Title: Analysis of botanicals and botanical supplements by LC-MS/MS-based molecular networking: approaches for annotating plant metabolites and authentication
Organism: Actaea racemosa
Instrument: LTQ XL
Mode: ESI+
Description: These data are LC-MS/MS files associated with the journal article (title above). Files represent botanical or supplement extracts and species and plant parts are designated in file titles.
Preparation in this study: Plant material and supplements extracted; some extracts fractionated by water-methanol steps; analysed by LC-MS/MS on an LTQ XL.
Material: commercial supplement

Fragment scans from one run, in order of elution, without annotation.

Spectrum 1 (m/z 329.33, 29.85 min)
strong (>30%): 268.34 297.05 311.24
medium (5-30%): 122.93 133.12 136.86 143.11 171.03 186.92 188.16 194.94 199.16 217.05 232.38 239.07 241.29 253.04 255.18 258.46 259.32 273.97 287.18 293.09 299.43 301.51 309.72 320.14 329.21

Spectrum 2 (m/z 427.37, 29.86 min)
strong (>30%): 185.19 267.32 296.79 301.22 314.99 323.62 324.49 329.17 352.29 359.07 367.17 369.33 386.09 394.59 395.27 409.42
medium (5-30%): 203.07 215.12 313.22 339.09 353.16 360.66 363.92 393.57 404.83 408.49 410.34 427.48

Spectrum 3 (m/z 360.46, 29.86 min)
strong (>30%): 268.31
medium (5-30%): 118.96 226.29 227.26 240.32 273.19 277.10 315.20 319.19 328.00 329.26 341.68 343.22 346.21
weak (<5%): 157.22 162.86 236.09 239.48 241.13 247.05 258.97 261.94 266.64 269.43 310.16 316.24 317.11 318.12

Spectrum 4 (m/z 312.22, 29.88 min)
strong (>30%): 136.99 254.26 256.66 259.67 279.20 280.25 284.49 294.04 312.46
medium (5-30%): 116.05 127.21 142.92 150.98 158.00 167.99 175.97 186.18 206.95 227.02 239.29 244.68 251.31 252.70 267.84 270.94 275.28 283.07 293.30

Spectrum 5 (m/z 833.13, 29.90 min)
strong (>30%): 561.78 604.25 736.61 752.52 758.83 775.06 776.01 777.63 787.16 800.91 801.82 814.84 826.86
medium (5-30%): 413.28 577.51 641.59 658.72 664.55 696.56 698.88 721.38 734.21 772.84 799.81 804.48 808.80 815.79 816.42

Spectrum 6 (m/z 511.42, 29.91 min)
strong (>30%): 478.79 479.55 493.61
medium (5-30%): 199.18 248.06 251.17 293.27 300.29 301.31 323.06 337.17 349.18 365.23 391.55 397.10 409.42 437.42 443.40 449.28 451.32 452.57 453.46 467.17 474.71 481.19 492.86 502.12 511.55

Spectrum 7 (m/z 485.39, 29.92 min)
strong (>30%): 329.26 330.20 453.47
medium (5-30%): 171.00 197.23 281.28 340.41 343.24 344.09 345.10 368.34 369.28 381.23 397.45 409.50 417.14 423.12 427.17 443.36 448.40 449.49 452.47 455.07 466.86 467.55 470.35 475.83 477.52

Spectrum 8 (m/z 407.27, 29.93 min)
strong (>30%): 339.30 347.34 349.16 375.39 389.31 407.17
medium (5-30%): 171.05 179.17 243.05 270.95 293.43 303.32 304.00 319.19 331.13 334.73 343.16 346.45 350.28 351.68 363.43 366.45 370.62 374.36 379.43 388.42 390.39 392.46

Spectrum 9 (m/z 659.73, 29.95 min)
strong (>30%): 465.35 590.89 601.64 611.24 627.54 641.60
medium (5-30%): 370.91 371.60 375.47 393.52 405.31 406.48 421.44 455.13 518.81 523.05 544.57 555.67 559.51 591.56 599.66 615.63 626.42 628.68 639.88 643.45 645.16 659.90

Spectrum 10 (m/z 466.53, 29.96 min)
strong (>30%): 330.34 398.26
medium (5-30%): 329.64 397.52 409.21 434.49 435.27 448.69 466.43
weak (<5%): 132.10 265.46 299.25 331.20 355.04 377.13 386.36 394.16 399.23 404.26 406.17 425.16 433.71 449.41

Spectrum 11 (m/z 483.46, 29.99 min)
strong (>30%): 329.26 343.36 415.25 451.39 465.48
medium (5-30%): 170.98 195.02 251.23 252.99 309.10 311.43 330.26 353.31 357.36 363.37 380.25 398.96 423.47 425.45 435.00 437.33 447.62 450.59 453.44 464.42 466.18 474.15 483.55

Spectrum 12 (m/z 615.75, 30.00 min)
strong (>30%): 179.00 363.22 531.50 532.48
medium (5-30%): 177.03 179.98 194.95 263.11 279.09 279.99 364.29 457.43 479.30 547.29 615.55
weak (<5%): 178.30 263.85 265.20 281.24 389.00 447.34 505.10 557.23 557.86 583.43 584.66 596.71 606.77

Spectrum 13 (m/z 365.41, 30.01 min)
strong (>30%): 184.98 202.98 262.27 305.17 307.33 333.28 347.21
medium (5-30%): 125.84 204.11 249.09 277.30 287.32 290.21 321.18 365.24
weak (<5%): 135.01 186.15 193.06 226.88 228.95 235.09 243.09 251.02 259.37 263.28 291.24 296.90 348.15

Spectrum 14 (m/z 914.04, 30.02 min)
strong (>30%): 854.01 855.97 895.83 913.91
medium (5-30%): 335.37 393.41 435.36 628.70 646.14 659.73 673.86 725.90 755.99 783.94 797.97 800.01 809.99 813.82 826.13 827.39 840.09 853.09 856.96 877.90 881.37 896.79 897.82 901.35

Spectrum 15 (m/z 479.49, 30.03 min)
strong (>30%): 411.02 447.23 479.48
medium (5-30%): 307.35 329.39 349.22 350.35 391.36 404.42 405.42 411.80 419.33 421.38 461.46 469.62
weak (<5%): 237.19 263.27 347.35 373.42 376.43 397.24 417.45 435.68 436.44 437.47 443.51 446.40 466.81

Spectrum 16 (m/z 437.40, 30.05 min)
strong (>30%): 301.19 369.18 405.41 437.37
medium (5-30%): 279.22 349.34 353.35 363.34 375.40 377.19 379.30 418.52 419.52
weak (<5%): 214.84 261.35 277.28 291.16 296.40 303.33 305.15 307.46 311.24 312.07 319.09 326.19 346.96 396.21 413.41

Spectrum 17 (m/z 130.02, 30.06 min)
strong (>30%): 73.95 99.92 130.11
medium (5-30%): 56.87 97.65 101.77
weak (<5%): 71.88 84.02 111.85

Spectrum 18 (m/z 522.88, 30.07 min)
strong (>30%): 298.39 454.90 522.65
medium (5-30%): 270.40 271.39 299.51 387.23 405.26 453.59 463.42 465.44 490.06 491.46 494.41 504.55
weak (<5%): 259.74 267.29 283.57 296.77 337.93 349.28 372.87 391.57 418.25 455.53 479.62 505.39 513.04

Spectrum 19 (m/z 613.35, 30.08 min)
strong (>30%): 613.56
medium (5-30%): 265.11 300.74 348.12 417.38 445.03 579.24 580.52 581.51 595.56
weak (<5%): 185.30 207.63 283.36 306.51 325.15 350.37 391.37 396.54 397.43 420.51 425.52 461.32 473.30 523.47 525.52 545.41 584.41 596.74

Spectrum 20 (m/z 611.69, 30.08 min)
strong (>30%): 579.45 611.43
medium (5-30%): 325.18 369.22 456.72 493.19 543.03 567.03 580.70 582.34 584.14 588.07 596.24 597.26 601.37
weak (<5%): 282.30 283.48 317.41 355.18 397.29 459.00 552.43 553.50 573.46 581.48 593.67 594.47 595.15

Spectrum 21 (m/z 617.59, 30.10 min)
strong (>30%): 178.92 364.31 532.51 533.51 599.48
medium (5-30%): 180.00 180.92 195.02 195.88 196.85 243.00 263.07 264.02 279.11 280.19 281.25 282.30 335.34 363.27 365.39 481.00 491.38 531.78 557.61 582.12 585.52 610.41 617.89

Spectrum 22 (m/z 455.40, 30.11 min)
strong (>30%): 315.15 329.25 387.10 423.35
medium (5-30%): 189.10 227.14 283.34 325.19 337.09 343.22 352.28 363.45 365.12 367.28 380.17 381.42 397.05 411.25 436.45 446.50
weak (<5%): 219.18 248.20 261.02 287.30 332.37 383.89 391.29 437.08

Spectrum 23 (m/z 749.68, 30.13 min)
strong (>30%): 493.46 521.50
medium (5-30%): 227.08 395.36 461.81 479.42 494.48 507.50 522.61 523.48 717.59 730.60 741.06
weak (<5%): 312.62 394.47 464.52 478.79 520.28 545.45 573.62 641.98 662.48 671.58 692.21 716.53 731.64 732.71 749.54

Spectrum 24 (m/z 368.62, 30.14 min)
strong (>30%): 337.35 368.49
medium (5-30%): 300.26 301.21 311.18 324.12 327.22 336.24 350.36
weak (<5%): 163.27 187.25 198.05 208.90 216.48 223.18 232.71 242.95 276.47 280.83 294.43 299.18 305.25 307.23 310.15 339.35 347.33 351.15 352.45

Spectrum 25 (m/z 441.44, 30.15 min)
strong (>30%): 315.20
medium (5-30%): 301.12 308.50 314.31 329.22 353.17 373.17 397.36 408.94 409.62 423.19
weak (<5%): 134.86 171.07 240.68 251.34 279.71 305.01 316.38 339.29 346.15 378.98 381.40 383.30 403.44

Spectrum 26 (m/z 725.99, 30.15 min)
strong (>30%): 371.28 427.50 429.32 441.55 487.49 543.57 565.35 601.55 603.53 617.65 657.12 661.59 665.31 693.76 707.45 710.50 717.94
medium (5-30%): 272.36 280.34 329.94 359.09 372.35 545.68 546.61 562.61 589.19 667.40 675.67

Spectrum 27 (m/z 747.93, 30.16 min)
strong (>30%): 394.47 463.53 731.68
medium (5-30%): 292.97 338.51 395.53 441.34 464.56 469.18 477.44 491.40 492.35 504.36 537.33 545.66 552.92 661.46 679.16 680.14 687.38 697.60 698.28 715.70 718.46 729.67 730.71 737.93 747.85

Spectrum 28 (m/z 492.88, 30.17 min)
strong (>30%): 327.23 349.30 425.16
medium (5-30%): 356.23 377.43 435.37 447.23 457.61 460.48 461.45 474.45 475.44
weak (<5%): 237.09 253.35 261.17 265.19 293.33 323.21 373.21 417.32 418.45 419.06 429.66 431.47 433.30 442.83 470.18 483.49

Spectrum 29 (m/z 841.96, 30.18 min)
strong (>30%): 781.90 782.98 783.89 809.83 823.92
medium (5-30%): 557.48 559.38 585.39 600.30 601.57 629.88 642.66 685.92 711.97 725.89 741.47 753.91 755.89 784.89 785.76 795.08 797.17 806.03 810.64 823.10 825.12 834.15 841.64

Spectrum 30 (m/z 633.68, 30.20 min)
strong (>30%): 292.91 433.43 497.19 508.12 565.01 603.82 615.16 633.78
medium (5-30%): 232.10 264.28 276.18 326.61 340.43 498.24 507.05 515.98 540.63 548.22 555.77 557.82 559.67 563.59 571.70 573.85 575.76 590.60 597.40 601.35
